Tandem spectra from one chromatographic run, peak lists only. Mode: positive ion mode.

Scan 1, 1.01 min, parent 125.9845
weak, ≤ 5 %: 92.0571
medium, 5–30 %: 84.9345 112.0422 120.9806
strong, > 30 %: 84.9596

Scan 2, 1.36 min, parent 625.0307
weak, ≤ 5 %: 475.9933 477.9887 558.0172
medium, 5–30 %: 540.0070 623.0313
strong, > 30 %: 622.0287

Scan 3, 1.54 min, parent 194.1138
weak, ≤ 5 %: 79.0533 92.0549 106.0719 147.0278 160.9364 162.9062 186.9293 189.2046 190.9654
medium, 5–30 %: 84.9584 100.9326 129.0699 136.0468 136.9192 154.0717
strong, > 30 %: 107.0490 135.0433

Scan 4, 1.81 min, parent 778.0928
medium, 5–30 %: 158.0840 220.9851 370.8861 502.7759 546.9368 599.2523 606.3749 622.0264 622.0650 623.0356 643.9807 670.8521 699.0005 702.9666 708.9907 717.8713 740.6096 776.0257
strong, > 30 %: 157.0814

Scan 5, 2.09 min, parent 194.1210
medium, 5–30 %: 79.9395 82.9324 83.9409 84.9573 95.0461 98.0576 99.0051 101.9317 108.0514 110.9745 123.9604 152.9542 165.9034 166.0468 168.9250 174.9818 177.1353 181.0153 188.9229 194.1184
strong, > 30 %: 107.0491 135.0426

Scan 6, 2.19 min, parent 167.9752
medium, 5–30 %: 80.9432 88.9035 97.9919 120.0800 124.0727 131.9536 149.8996
strong, > 30 %: 84.9596

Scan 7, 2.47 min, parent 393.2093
medium, 5–30 %: 81.0346 84.0801 133.0885 134.9266 150.9695 165.9981 181.9398 185.1013 188.9156 189.9214 200.1075 205.0970 214.8808 216.1260 224.9417 232.9228 269.1174 284.8913 288.8873 292.9606 365.3441
strong, > 30 %: 393.2066

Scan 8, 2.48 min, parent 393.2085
weak, ≤ 5 %: 255.9736
medium, 5–30 %: 84.9580 112.0737 123.0593 174.1358 174.8752 181.9673 222.9402 247.0154 254.9699 279.1096 280.8972 288.9828 298.9845 311.9860 313.9405 319.0180 337.0958 348.1039 356.8648 374.0108
strong, > 30 %: 393.2103

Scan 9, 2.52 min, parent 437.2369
medium, 5–30 %: 99.0630 164.9114 169.9537 177.0303 184.1296 218.9093 227.0714 232.9271 250.9548 267.9433 274.2030 301.0834 320.8994 324.9988 337.0356 344.9100 360.9141 362.8698 376.8817 401.9861 410.2368
strong, > 30 %: 437.2361

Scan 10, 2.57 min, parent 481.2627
medium, 5–30 %: 84.0797 93.0465 98.9819 136.0775 167.0121 175.0339 178.8861 198.9478 199.0490 217.0407 230.9484 324.3974 336.8958 349.0812 354.8568 363.0539 368.8652 376.9227 389.0303 401.9379 439.7972
strong, > 30 %: 481.2664

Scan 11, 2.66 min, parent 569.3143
medium, 5–30 %: 84.0856 87.0978 110.0236 171.0828 224.9344 248.9164 250.9342 256.1599 282.9043 283.9598 297.1146 298.8904 312.9146 366.1735 378.4503 401.8432 409.7865 419.9446 456.9537 469.2398 532.2844
strong, > 30 %: 569.3109

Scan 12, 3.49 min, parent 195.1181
medium, 5–30 %: 79.0559 82.9420 108.0532 135.1011 138.9502 140.9521 161.9624 170.9563
strong, > 30 %: 107.0489 135.0426 136.0483

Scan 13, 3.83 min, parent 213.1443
medium, 5–30 %: 86.0954 96.9263 97.8995 97.9888 101.9972 102.9683 114.0893 131.9294 140.9181 142.9410 143.9948 146.9161 151.0420 158.9275 160.9202 164.9811 170.9650 200.9535 203.0548 206.9207 211.1453
strong, > 30 %: 84.9591

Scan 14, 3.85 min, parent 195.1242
weak, ≤ 5 %: 123.9694 128.9764 131.9470 140.9515 153.0670 154.0646
medium, 5–30 %: 108.0493 113.0648 117.9498 120.0831 121.0994 137.0958 155.0353 160.0277 160.9224 169.1309 178.0764
strong, > 30 %: 107.0503 135.0442

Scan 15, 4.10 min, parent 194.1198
medium, 5–30 %: 79.0544 98.0591 98.9874 108.0196 133.0777 136.0061 136.0489 160.8854 192.1075 194.1172
strong, > 30 %: 107.0503 135.0438

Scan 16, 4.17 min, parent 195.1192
weak, ≤ 5 %: 108.0440
medium, 5–30 %: 77.0352 81.0327 97.9968 98.0591 106.0726 134.9961 136.0447 137.0508 138.1226 140.9436 152.0807 153.0350 154.0706 162.9190 163.0346 169.1315 169.9292 172.9515 174.9665
strong, > 30 %: 107.0477 135.0443

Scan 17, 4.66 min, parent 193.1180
medium, 5–30 %: 84.9583 105.9619 111.0645 137.0508 137.0661 138.9610 149.0919 151.0845 166.0933
strong, > 30 %: 107.0477 135.0453 136.0468

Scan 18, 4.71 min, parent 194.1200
weak, ≤ 5 %: 76.9288
medium, 5–30 %: 82.0663 95.0159 103.0555 108.0489 136.0487 168.9243 171.9636
strong, > 30 %: 107.0495 135.0448 194.1170

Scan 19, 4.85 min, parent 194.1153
weak, ≤ 5 %: 80.0494 85.9449 112.9545 118.9445 134.9401 147.0266 152.8938 180.0453
medium, 5–30 %: 108.0525 124.9493 142.0151 150.0131 194.1166
strong, > 30 %: 107.0483 135.0443

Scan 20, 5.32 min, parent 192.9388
weak, ≤ 5 %: 96.0533 97.9934 119.0479 160.9194
medium, 5–30 %: 78.9852 108.0672 112.0045 121.0673 135.0929 136.0458 152.9439 160.0555
strong, > 30 %: 107.0484 135.0436

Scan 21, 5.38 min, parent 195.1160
weak, ≤ 5 %: 136.9557
medium, 5–30 %: 77.0368 118.9448 124.0736 136.0448 150.1023 155.0813 166.9116 169.1335 191.1444
strong, > 30 %: 107.0488 135.0448

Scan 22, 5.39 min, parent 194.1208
weak, ≤ 5 %: 98.0598 133.0795 137.9569
medium, 5–30 %: 95.0472 97.9923 100.9328 113.9399 136.0486 137.0497 137.0872 148.0882 151.0702 179.9153 194.1178
strong, > 30 %: 107.0490 135.0439

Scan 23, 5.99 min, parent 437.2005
strong, > 30 %: 95.0833 128.9530 150.1364 165.0450 181.0213 188.9186 189.1647 193.0249 198.9300 204.9387 210.1767 228.0621 230.9132 234.9237 235.1953 238.9280 242.0333 268.8760 279.1226 294.1606 360.8926 402.3716

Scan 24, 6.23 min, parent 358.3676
medium, 5–30 %: 77.0037 87.0206 88.0744 90.9763 91.0187 103.0199 106.0864 115.0556 119.0526 128.9502 133.0681 147.0846 156.9486 159.1171 189.0176 200.1983 220.9329 237.1442 268.2143 315.2643 341.3630
strong, > 30 %: 358.3722

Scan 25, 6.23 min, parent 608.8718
medium, 5–30 %: 128.9545 135.0032 194.9357 199.1058 201.9543 202.9541 213.0665 226.9507 262.9264 268.8836 336.9285 343.1778 377.2721 386.2156 402.2751 482.3634 482.9684 513.1689 519.0724 566.2424
strong, > 30 %: 200.9538

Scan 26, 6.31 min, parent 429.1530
medium, 5–30 %: 84.9593 117.0050 123.1171 128.9520 136.0816 192.0430 226.9487 231.0344 254.2489 297.2783 298.2701 311.2969 427.1614 427.2868 427.3313
strong, > 30 %: 90.9760 158.9636

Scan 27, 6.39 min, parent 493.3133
weak, ≤ 5 %: 90.9746 137.0564 142.0600 150.1002 155.0737 172.0667 174.9492 184.8828 216.9439 226.9493 228.1333 233.1114 242.8231 310.9842 313.0493 318.3828 357.1538 377.2471 378.2481 379.2545 381.1896
strong, > 30 %: 493.3139

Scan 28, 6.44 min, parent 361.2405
weak, ≤ 5 %: 149.0873
medium, 5–30 %: 90.9763 96.0175 125.0248 128.0612 158.9631 175.0363 266.9977
strong, > 30 %: 361.2357

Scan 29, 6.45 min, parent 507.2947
medium, 5–30 %: 128.9540 158.9762 186.8849 226.9449 283.2478 293.1365 311.1187 324.2337 339.1779 359.2207 385.1315 404.2602 437.2018 438.2036 504.3239
strong, > 30 %: 507.2982

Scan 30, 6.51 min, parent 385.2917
weak, ≤ 5 %: 149.0424 252.9652 319.2234 338.3139
medium, 5–30 %: 111.0064 129.0423 150.0891 167.0575 167.0821 183.0748 207.0347 209.0858 213.0523 223.0626 281.0482 284.9974 299.0593 383.2078 383.2544 383.2721
strong, > 30 %: 225.0449 385.2941

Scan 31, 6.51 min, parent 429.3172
weak, ≤ 5 %: 360.3734
medium, 5–30 %: 90.9364 90.9765 121.0267 159.9639 255.1562 311.2999 324.3149 371.2712 372.3260 427.3055
strong, > 30 %: 158.9625 226.9545 429.3192

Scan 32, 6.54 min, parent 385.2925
weak, ≤ 5 %: 80.9492 95.0845 128.9512 149.0484 227.0175 281.0520 286.0055 293.0092 383.2781
medium, 5–30 %: 91.0548 184.8935 207.0326 223.0600 225.0419 299.0620
strong, > 30 %: 385.2920

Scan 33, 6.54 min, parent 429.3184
weak, ≤ 5 %: 83.0609 128.9519 176.9756 186.0836 220.0496 227.9570 252.8693 266.9746 297.1347 324.3261 325.3190 355.0812 409.3190 426.4685 426.7464 427.2997 427.4688
medium, 5–30 %: 226.9496
strong, > 30 %: 90.9757 158.9654 429.3198

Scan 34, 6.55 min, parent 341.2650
weak, ≤ 5 %: 153.1299 322.3161
medium, 5–30 %: 84.0878 93.0721 94.0786 97.0992 98.8549 99.0788 100.0780 109.0994 111.0825 121.0994 125.0968 135.1124 154.1374 190.0566 268.1649 339.2440
strong, > 30 %: 341.2660

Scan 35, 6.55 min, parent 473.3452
weak, ≤ 5 %: 93.0680 130.1624 185.1396 201.9539 227.1993 256.2317 263.1609 265.1516 283.2595 295.1707 301.1379 319.0668 334.2537 417.2998 429.3028 432.7674 471.1873
medium, 5–30 %: 200.9499 415.3050 416.3164 471.3239
strong, > 30 %: 473.3485

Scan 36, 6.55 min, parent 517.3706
medium, 5–30 %: 106.9521 128.9528 129.9586 158.9605 187.9175 200.9434 210.1814 240.2244 242.9401 256.2237 265.9278 275.1101 293.1712 311.1243 315.1943 346.7822 421.1170 459.2886 511.5103 514.5100 515.3595
strong, > 30 %: 517.3694

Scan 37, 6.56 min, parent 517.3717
weak, ≤ 5 %: 216.9198
medium, 5–30 %: 90.9773 106.9684 109.0626 113.0602 128.9555 184.8875 205.0089 226.9578 231.0501 250.1765 302.7755 346.7860 401.2625 475.3313 515.3500
strong, > 30 %: 517.3683

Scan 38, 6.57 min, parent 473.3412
weak, ≤ 5 %: 178.1209 199.9044 201.9608 221.1117 225.8801 324.6519
medium, 5–30 %: 80.9465 128.9532 133.9864 200.9534 212.2365 237.1482 407.3273 471.3250
strong, > 30 %: 473.3437

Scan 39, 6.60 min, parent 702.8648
medium, 5–30 %: 90.9843 158.9656 184.0733 200.9541 202.9681 207.0251 217.1632 226.8758 294.8488 294.9370 314.9627 362.8456 362.9247 363.8436 363.9225 378.9229 408.1732 431.2146 431.9380 435.3741 699.3231
strong, > 30 %: 226.9488

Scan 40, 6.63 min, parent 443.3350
weak, ≤ 5 %: 144.9959 157.1824 175.1852 242.2423 312.3002 374.8537 436.2480 441.3113
medium, 5–30 %: 107.0816 127.0359 128.9505 156.1779 190.0965 216.0959 269.1488 294.0846 343.2214 377.2465 385.0185 441.7995
strong, > 30 %: 443.3334

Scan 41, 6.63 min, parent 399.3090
weak, ≤ 5 %: 358.1506
medium, 5–30 %: 107.0836 109.0252 128.9513 175.1523 191.1819 197.1167 275.1270 357.1551 397.2906
strong, > 30 %: 399.3075

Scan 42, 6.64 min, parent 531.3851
weak, ≤ 5 %: 89.9129 90.9747 120.9851 128.9563 195.0913 226.8719 226.9573 228.2255 250.1188 284.2427 290.1988 307.1884 430.8309 456.2444 461.2887 489.0323 497.3319 529.3068 529.3738
medium, 5–30 %: 184.8933 200.9501
strong, > 30 %: 531.3860

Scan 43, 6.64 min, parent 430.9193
weak, ≤ 5 %: 92.9782 95.0845 121.0997 157.1032 227.9510 319.2312
medium, 5–30 %: 90.8713 155.0803 185.8886 226.9496 297.1211 311.2928
strong, > 30 %: 90.9767 158.9655 429.3213

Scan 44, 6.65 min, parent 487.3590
weak, ≤ 5 %: 88.0767 99.0426 169.1285 200.2012 216.9230 219.1399 226.9492 241.2416 246.2445 255.2292 256.2701 275.2756 284.2703 345.2070 472.6599 484.4712 485.3557 485.3974
medium, 5–30 %: 228.2323 229.2340 283.2636
strong, > 30 %: 487.3580

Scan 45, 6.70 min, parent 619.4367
medium, 5–30 %: 226.9510 248.9171 248.9800 269.9354 271.9309 329.9580 331.9427 351.9636 353.9887 371.9585 393.9717 413.9846 415.9733 416.9709 433.9820 457.9883 475.9912 477.9946 541.0022
strong, > 30 %: 540.0029 558.0169 619.4371

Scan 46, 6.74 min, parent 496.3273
medium, 5–30 %: 80.9469 83.0580 91.9805 185.8875 212.2329 213.2490 277.1469 283.2707 294.9540 311.2906 331.1836 346.7933 358.1490 437.1976 459.3135 479.2645 494.2678 494.3111
strong, > 30 %: 90.9759 158.9644 226.9522 496.3295

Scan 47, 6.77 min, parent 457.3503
medium, 5–30 %: 88.0736 90.9769 120.9851 127.0749 149.1319 180.1767 184.8891 186.8860 189.0870 241.2383 250.1739 252.8824 261.0113 283.2679 303.1398 391.2416 413.1905 424.2556 435.1095 437.2259 455.3007
strong, > 30 %: 457.3545

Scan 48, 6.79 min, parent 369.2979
weak, ≤ 5 %: 109.1026 331.1804 355.0613 359.0387 367.2791
medium, 5–30 %: 80.9480 149.0431 184.8880 198.0501 225.0402 250.9700 268.0006 268.9764 269.0659 299.0636 302.1127 366.1414 367.3820
strong, > 30 %: 369.2944

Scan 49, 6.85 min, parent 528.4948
weak, ≤ 5 %: 227.1901 242.2466
medium, 5–30 %: 83.0593 90.9748 120.9878 128.9533 132.9870 158.9618 180.9609 200.9540 224.8718 226.9512 256.2621 284.2670 311.2937 326.9613 336.9315 391.1404 398.4485 525.3593 525.8553
strong, > 30 %: 283.2629

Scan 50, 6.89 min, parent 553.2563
weak, ≤ 5 %: 80.9519 90.9802 120.0883 128.9514 184.8632 193.0885 216.9294 226.9501 240.2407 250.9925 299.1161 309.1633 315.1901 321.2331 341.0295 365.2433 467.2981 533.3660
medium, 5–30 %: 419.1833 550.3719 550.6199
strong, > 30 %: 553.2577

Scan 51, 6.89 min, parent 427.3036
weak, ≤ 5 %: 425.3186
medium, 5–30 %: 83.0568 91.9762 151.0355 181.0878 196.1659 206.0299 226.9501 242.1270 317.0977 317.1453 357.1227 357.1568 360.0060 360.2318
strong, > 30 %: 90.9766 158.9621 427.3053

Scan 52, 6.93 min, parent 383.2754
medium, 5–30 %: 177.0899 182.0913 191.0843 207.0971 209.0784 251.1994 315.1844 339.1583 340.3515 366.0623
strong, > 30 %: 383.2800

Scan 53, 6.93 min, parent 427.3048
weak, ≤ 5 %: 160.1256 253.1468
medium, 5–30 %: 113.0961 241.1195 243.0936 264.9869 315.1168 344.1708 357.1445 358.1569 425.3328
strong, > 30 %: 90.9758 158.9632 226.9496 425.2862 427.3037

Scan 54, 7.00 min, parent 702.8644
weak, ≤ 5 %: 242.9463 294.9353
medium, 5–30 %: 90.9780 158.9630 159.9692 228.9546 294.8659 362.9301 430.8581
strong, > 30 %: 226.9521

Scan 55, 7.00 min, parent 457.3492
weak, ≤ 5 %: 83.0548 133.0583 185.8887 211.1821 212.2394 282.1400 315.1551 320.8661 332.2577 346.7804 385.3091 430.1631 437.2154 443.3474 455.2781
medium, 5–30 %: 184.8884 455.3227
strong, > 30 %: 457.3489

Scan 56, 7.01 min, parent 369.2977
weak, ≤ 5 %: 88.0748 92.9827 132.9846 158.1072 163.0368 196.8107 218.0882 225.0483 254.8814 303.1779 354.0459 367.2412
medium, 5–30 %: 83.0828 124.0051 128.9555 184.8863 185.8897 267.0382 281.0535 325.3225 326.9355
strong, > 30 %: 369.2992

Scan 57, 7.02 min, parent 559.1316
weak, ≤ 5 %: 99.0904 128.9539 135.0018 139.0768 167.0820 241.0168 267.0006 285.8196 312.2956 354.9810 420.9369 522.2418 538.5233
medium, 5–30 %: 90.9754 148.9395 158.9660 200.9512 226.9484 283.2617 311.2942 357.1458
strong, > 30 %: 559.1306

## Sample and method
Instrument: maXis
Run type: blank
Method: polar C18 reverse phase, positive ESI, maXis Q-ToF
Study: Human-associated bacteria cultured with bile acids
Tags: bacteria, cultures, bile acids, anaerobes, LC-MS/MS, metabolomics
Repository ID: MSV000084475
